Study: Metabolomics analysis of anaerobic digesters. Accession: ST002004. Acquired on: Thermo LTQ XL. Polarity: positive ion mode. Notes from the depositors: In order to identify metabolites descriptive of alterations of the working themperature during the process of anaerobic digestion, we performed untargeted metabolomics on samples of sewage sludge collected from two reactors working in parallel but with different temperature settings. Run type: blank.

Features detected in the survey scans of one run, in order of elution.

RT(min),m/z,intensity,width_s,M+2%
15.72,201.020,8.7e3,5,-
15.72,365.157,8.7e3,11,-
15.72,200.009,7.6e3,14,-
15.72,299.954,7.6e3,10,-
15.73,301.983,1.1e4,14,-
15.73,391.223,7.7e3,16,-
15.73,192.052,7.4e3,11,-
15.75,200.042,1.4e4,42,-
15.75,321.131,9.7e3,16,-
15.75,158.980,8.4e3,15,-
15.76,200.033,7.6e3,9,-
15.78,158.996,3.6e5,5,-
15.78,104.107,1.4e4,17,-
15.78,98.965,9.3e3,5,-
15.78,318.896,6.6e3,7,-
15.79,196.952,3.1e5,65,-
15.79,419.276,1.3e4,12,-
15.79,61.047,1.3e4,15,-
15.79,297.965,1.0e4,82,-
15.79,143.994,9.7e3,13,-
15.79,199.005,8.3e3,9,-
15.79,567.327,7.1e3,8,-
15.81,120.966,2.2e4,6,-
15.81,256.948,1.6e4,5,-
15.81,280.930,8.9e3,11,-
15.81,143.963,7.7e3,9,-
15.82,411.322,1.1e4,13,-
15.82,164.971,7.4e3,9,-
15.84,158.996,3.4e5,5,-
15.84,178.125,2.5e4,36,-
15.84,199.180,1.2e4,12,-
15.84,288.117,1.2e4,10,-
15.84,99.091,1.1e4,15,-
15.85,158.012,1.9e5,4,-
15.85,164.140,1.1e4,10,-
15.85,232.928,9.3e3,12,-
15.85,449.216,7.5e3,9,-
15.87,326.066,2.0e4,19,-
15.87,200.035,5.9e3,12,-
15.88,200.019,3.8e4,16,-
15.88,455.347,1.4e4,137,-
15.88,164.121,1.3e4,29,-
15.88,261.047,1.0e4,5,-
15.88,354.907,8.7e3,19,-
15.88,157.997,7.9e3,15,-
15.88,201.002,7.3e3,10,-
15.88,200.063,7.0e3,5,-
15.90,120.966,1.4e4,5,-
15.90,358.368,7.2e3,7,-
15.91,114.892,7.1e3,12,-
15.91,153.090,6.5e3,5,-
15.94,163.968,2.6e5,28,-
15.94,164.114,4.2e4,7,-
15.96,180.950,1.9e4,18,-
15.96,112.895,1.6e4,13,-
15.96,256.949,1.3e4,8,-
15.96,159.999,1.1e4,59,-
15.96,143.964,9.6e3,4,-
15.96,258.970,5.3e3,4,-
15.97,326.067,1.7e4,24,-
15.99,98.975,4.2e4,10,-
15.99,325.953,1.1e4,22,-
15.99,297.957,1.0e4,43,-
15.99,167.110,1.0e4,13,-
15.99,222.915,7.2e3,7,-
16.00,165.109,2.6e5,26,-
16.00,158.012,2.1e5,66,-
16.00,77.071,2.4e4,12,-
16.00,193.143,1.1e4,13,-
16.00,222.026,1.1e4,11,-
16.00,259.059,1.1e4,8,-
16.01,118.086,3.0e4,25,-
16.01,280.931,1.1e4,12,-
16.01,572.942,7.4e3,8,-
16.03,212.086,9.3e3,7,-
16.04,205.998,9.3e3,33,-
16.04,286.105,8.0e3,8,-
16.06,158.996,3.1e5,5,-
16.06,146.099,1.2e4,20,-
16.06,200.032,1.0e4,20,-
16.06,282.013,6.2e3,4,-
16.07,130.159,2.9e5,27,-
16.07,59.061,2.1e4,6,-
16.07,325.072,1.8e4,36,-
16.07,199.005,1.7e4,67,-
16.07,163.132,5.4e3,5,-
16.09,200.019,3.5e4,15,-
16.09,151.096,1.7e4,24,-
16.09,268.103,1.3e4,30,-
16.09,104.107,1.3e4,20,-
16.09,149.117,8.2e3,11,-
16.10,98.975,2.9e4,9,-
16.10,435.250,2.3e4,14,-
16.10,83.060,9.6e3,20,-
16.10,228.493,9.1e3,12,-
16.10,164.124,7.6e3,7,-
16.12,81.987,5.3e4,45,-
16.13,237.944,9.3e3,5,-
16.13,109.076,8.5e3,22,-
16.15,131.162,1.9e4,24,-
